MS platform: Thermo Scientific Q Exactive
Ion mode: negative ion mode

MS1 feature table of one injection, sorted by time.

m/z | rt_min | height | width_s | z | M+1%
545.314 | 2.47 | 3.9e5 | 7 | - | -
220.147 | 2.47 | 2.2e5 | 3 | - | -
239.165 | 2.47 | 1.8e5 | 5 | - | -
353.306 | 2.47 | 1.3e5 | 2 | - | -
207.139 | 2.48 | 3.0e5 | 6 | - | -
214.189 | 2.48 | 2.0e5 | 4 | - | -
356.172 | 2.48 | 4.4e5 | 6 | - | -
187.134 | 2.48 | 1.3e5 | 4 | - | -
80.965 | 2.48 | 1.3e5 | 2 | - | -
205.123 | 2.48 | 1.3e5 | 6 | - | -
221.154 | 2.49 | 8.9e5 | 6 | 1 | 13
258.991 | 2.49 | 2.8e5 | 6 | - | -
399.184 | 2.49 | 1.8e5 | 5 | - | -
296.118 | 2.49 | 1.7e5 | 4 | - | -
262.122 | 2.49 | 1.3e5 | 7 | - | -
359.222 | 2.49 | 1.2e5 | 11 | - | -
149.133 | 2.49 | 9.0e5 | 5 | - | -
83.025 | 2.49 | 8.8e5 | 5 | - | -
401.200 | 2.49 | 8.0e5 | 5 | 1 | 26
299.578 | 2.49 | 1.4e5 | 5 | - | -
334.663 | 2.50 | 1.9e5 | 5 | - | -
165.128 | 2.50 | 1.3e5 | 3 | - | -
96.009 | 2.50 | 1.2e5 | 15 | - | -
314.582 | 2.50 | 2.9e5 | 5 | - | -
321.243 | 2.50 | 1.3e5 | 7 | - | -
415.179 | 2.50 | 1.2e5 | 7 | - | -
194.126 | 2.51 | 3.9e5 | 5 | - | -
315.196 | 2.51 | 8.7e5 | 5 | 1 | 23
417.195 | 2.51 | 5.0e5 | 5 | 1 | 22
357.101 | 2.51 | 4.6e5 | 5 | 1 | 18
273.091 | 2.51 | 2.2e5 | 6 | - | -
546.318 | 2.51 | 1.4e5 | 11 | - | -
347.259 | 2.51 | 1.3e5 | 5 | - | -
531.298 | 2.52 | 9.9e5 | 8 | 1 | 30
317.212 | 2.52 | 4.4e5 | 7 | - | -
334.161 | 2.52 | 3.4e5 | 5 | - | -
283.987 | 2.52 | 2.4e5 | 7 | - | -
307.073 | 2.52 | 1.2e5 | 6 | - | -
211.170 | 2.52 | 1.2e5 | 8 | - | -
327.154 | 2.52 | 6.6e5 | 6 | 2 | 37
197.154 | 2.52 | 3.9e5 | 6 | 1 | 14
276.029 | 2.52 | 2.7e5 | 4 | - | -
172.957 | 2.52 | 2.4e5 | 19 | - | -
181.123 | 2.52 | 1.5e5 | 6 | - | -
374.139 | 2.52 | 1.3e5 | 12 | - | -
387.238 | 2.53 | 4.6e5 | 6 | - | -
319.227 | 2.53 | 4.4e5 | 11 | - | -
240.106 | 2.53 | 4.3e5 | 5 | - | -
293.212 | 2.53 | 2.3e5 | 7 | - | -
340.161 | 2.53 | 2.2e5 | 6 | 2 | 44
326.147 | 2.53 | 1.6e5 | 5 | - | -
303.066 | 2.53 | 1.5e5 | 4 | - | -
508.273 | 2.53 | 1.2e5 | 5 | - | -
255.360 | 2.54 | 1.7e5 | 9 | - | -
283.412 | 2.54 | 1.4e5 | 9 | - | -
183.139 | 2.55 | 1.4e5 | 14 | - | -
329.170 | 2.55 | 9.5e5 | 6 | - | -
594.240 | 2.55 | 8.2e5 | 5 | 1 | 27
415.143 | 2.55 | 1.6e5 | 5 | - | -
271.207 | 2.55 | 1.6e5 | 6 | - | -
230.122 | 2.55 | 1.3e5 | 4 | - | -
261.149 | 2.55 | 1.2e5 | 9 | - | -
297.614 | 2.56 | 7.6e5 | 6 | 2 | 38
274.048 | 2.56 | 3.5e5 | 5 | 2 | 31
255.197 | 2.56 | 3.2e5 | 4 | - | -
363.165 | 2.56 | 3.0e5 | 6 | - | -
415.321 | 2.56 | 2.8e5 | 5 | 1 | 32
329.588 | 2.56 | 1.3e5 | 7 | - | -
799.008 | 2.56 | 2.3e5 | 7 | - | -
696.314 | 2.57 | 7.8e5 | 8 | 1 | 24
263.130 | 2.57 | 6.2e5 | 7 | 2 | 26
462.254 | 2.57 | 5.0e5 | 6 | - | -
329.671 | 2.57 | 3.9e5 | 6 | 2 | 23
257.175 | 2.57 | 2.6e5 | 5 | - | -
925.513 | 2.57 | 1.4e5 | 6 | - | -
698.291 | 2.57 | 1.2e5 | 9 | - | -
274.099 | 2.57 | 2.9e5 | 5 | - | -
134.894 | 2.57 | 1.7e5 | 17 | - | -
169.123 | 2.58 | 3.2e5 | 8 | - | -
363.666 | 2.58 | 1.2e5 | 6 | - | -
329.086 | 2.58 | 4.3e5 | 6 | - | -
462.757 | 2.58 | 1.5e5 | 8 | - | -
448.241 | 2.58 | 1.4e5 | 5 | - | -
331.191 | 2.58 | 1.4e5 | 10 | - | -
549.103 | 2.58 | 1.2e5 | 5 | - | -
295.228 | 2.59 | 8.1e5 | 6 | 1 | 21
923.503 | 2.59 | 5.1e5 | 7 | 1 | 54
264.138 | 2.59 | 3.2e5 | 6 | 2 | 33
167.107 | 2.59 | 1.8e5 | 11 | - | -
473.327 | 2.59 | 1.4e5 | 7 | - | -
138.019 | 2.60 | 8.7e5 | 10 | 1 | 9
142.917 | 2.60 | 5.2e5 | 9 | - | -
180.842 | 2.60 | 2.2e5 | 10 | - | -
350.175 | 2.60 | 1.9e5 | 6 | - | -
216.106 | 2.60 | 1.8e5 | 6 | - | -
497.157 | 2.60 | 1.3e5 | 4 | - | -
234.109 | 2.60 | 1.2e5 | 6 | - | -
140.919 | 2.61 | 4.6e5 | 9 | - | -
178.844 | 2.61 | 2.2e5 | 10 | - | -
282.096 | 2.61 | 1.8e5 | 7 | - | -
241.181 | 2.61 | 1.5e5 | 6 | - | -
357.165 | 2.61 | 1.4e5 | 9 | - | -
347.115 | 2.61 | 7.9e5 | 5 | 2 | 31
356.157 | 2.61 | 2.2e5 | 12 | - | -
209.154 | 2.61 | 2.1e5 | 6 | - | -
361.238 | 2.61 | 1.6e5 | 10 | - | -
499.154 | 2.61 | 1.2e5 | 3 | - | -
253.144 | 2.62 | 4.4e5 | 6 | 1 | 18
518.288 | 2.62 | 2.0e5 | 7 | - | -
695.239 | 2.62 | 6.1e5 | 5 | 1 | 39
387.097 | 2.62 | 1.7e5 | 7 | - | -
272.231 | 2.62 | 1.6e5 | 6 | - | -
222.023 | 2.62 | 1.4e5 | 9 | - | -
343.149 | 2.63 | 6.5e5 | 8 | 2 | 41
250.145 | 2.63 | 2.5e5 | 8 | - | -
402.020 | 2.63 | 1.7e5 | 7 | - | -
558.290 | 2.63 | 1.3e5 | 7 | - | -
304.614 | 2.63 | 1.2e5 | 6 | - | -
529.256 | 2.64 | 5.7e5 | 7 | 1 | 29
222.091 | 2.64 | 2.1e5 | 9 | 2 | 42
351.164 | 2.64 | 1.7e5 | 11 | 2 | 44
263.165 | 2.64 | 1.3e5 | 10 | - | -
535.303 | 2.64 | 1.2e5 | 6 | - | -
223.064 | 2.64 | 1.2e5 | 3 | - | -
166.040 | 2.64 | 8.4e5 | 8 | - | -
283.079 | 2.64 | 4.5e5 | 6 | - | -
429.337 | 2.64 | 3.0e5 | 4 | 1 | 28
259.075 | 2.64 | 2.0e5 | 7 | - | -
443.247 | 2.64 | 2.0e5 | 7 | - | -
150.009 | 2.64 | 1.6e5 | 7 | - | -
309.243 | 2.64 | 1.3e5 | 6 | - | -
655.551 | 2.65 | 4.6e5 | 6 | 1 | 48
533.288 | 2.65 | 1.9e5 | 7 | - | -
469.226 | 2.65 | 1.7e5 | 7 | - | -
255.105 | 2.65 | 1.5e5 | 5 | - | -
337.238 | 2.65 | 1.2e5 | 12 | - | -
225.062 | 2.65 | 2.3e5 | 8 | - | -
335.222 | 2.65 | 2.3e5 | 9 | - | -
745.283 | 2.65 | 2.2e5 | 6 | - | -
342.141 | 2.65 | 1.3e5 | 8 | - | -
627.520 | 2.66 | 3.9e5 | 6 | 1 | 47
365.117 | 2.66 | 2.1e5 | 5 | - | -
164.035 | 2.66 | 1.8e5 | 9 | - | -
192.049 | 2.66 | 8.1e5 | 4 | - | -
159.029 | 2.66 | 7.5e5 | 7 | - | -
265.181 | 2.66 | 3.3e5 | 6 | - | -
349.167 | 2.66 | 3.1e5 | 7 | - | -
289.101 | 2.66 | 2.2e5 | 4 | - | -
227.165 | 2.66 | 1.8e5 | 6 | - | -
88.004 | 2.66 | 1.7e5 | 7 | - | -
242.176 | 2.67 | 1.2e5 | 4 | - | -
329.154 | 2.67 | 4.5e5 | 6 | - | -
389.091 | 2.67 | 2.0e5 | 9 | - | -
229.144 | 2.67 | 1.2e5 | 8 | - | -
311.222 | 2.68 | 4.3e5 | 7 | 1 | 24
219.175 | 2.68 | 2.6e5 | 8 | - | -
510.252 | 2.69 | 7.4e5 | 7 | - | -
163.076 | 2.69 | 5.2e5 | 5 | - | -
260.082 | 2.69 | 2.8e5 | 6 | - | -
298.046 | 2.69 | 2.3e5 | 6 | - | -
389.175 | 2.69 | 2.2e5 | 4 | - | -
74.990 | 2.69 | 1.6e5 | 5 | - | -
241.039 | 2.69 | 1.3e5 | 6 | - | -
349.669 | 2.69 | 1.2e5 | 5 | - | -
269.610 | 2.69 | 9.7e5 | 6 | - | -
381.192 | 2.69 | 8.9e5 | 6 | 1 | 23
221.154 | 2.69 | 5.4e5 | 5 | - | -
337.168 | 2.69 | 4.3e5 | 7 | - | -
514.274 | 2.69 | 3.7e5 | 5 | - | -
357.149 | 2.69 | 3.3e5 | 7 | - | -
433.226 | 2.69 | 3.2e5 | 6 | - | -
345.185 | 2.69 | 2.4e5 | 6 | - | -
203.094 | 2.69 | 1.9e5 | 5 | - | -
403.190 | 2.69 | 1.8e5 | 12 | - | -
330.157 | 2.69 | 1.5e5 | 5 | - | -
223.076 | 2.69 | 1.4e5 | 6 | - | -
367.212 | 2.69 | 1.4e5 | 5 | - | -
99.045 | 2.69 | 1.2e5 | 5 | - | -
141.092 | 2.70 | 2.6e5 | 8 | - | -
145.087 | 2.70 | 2.5e5 | 6 | - | -
361.180 | 2.70 | 2.3e5 | 5 | - | -
437.240 | 2.70 | 2.0e5 | 3 | - | -
494.257 | 2.70 | 1.3e5 | 10 | - | -
445.353 | 2.70 | 1.0e6 | 6 | 1 | 29
515.431 | 2.70 | 4.5e5 | 2 | 1 | 37
107.050 | 2.70 | 3.4e5 | 8 | - | -
467.242 | 2.70 | 2.4e5 | 4 | - | -
511.255 | 2.70 | 2.2e5 | 5 | - | -
221.104 | 2.70 | 1.9e5 | 13 | - | -
521.082 | 2.70 | 1.6e5 | 6 | - | -
229.044 | 2.70 | 1.4e5 | 6 | - | -
448.064 | 2.70 | 1.4e5 | 4 | - | -
420.249 | 2.70 | 1.4e5 | 2 | - | -
261.612 | 2.70 | 1.3e5 | 5 | - | -
560.398 | 2.70 | 1.3e5 | 4 | - | -
270.111 | 2.71 | 2.9e5 | 4 | - | -
200.075 | 2.71 | 2.8e5 | 5 | - | -
513.415 | 2.71 | 2.7e5 | 3 | - | -
119.050 | 2.71 | 2.4e5 | 6 | - | -
344.157 | 2.71 | 2.3e5 | 11 | - | -
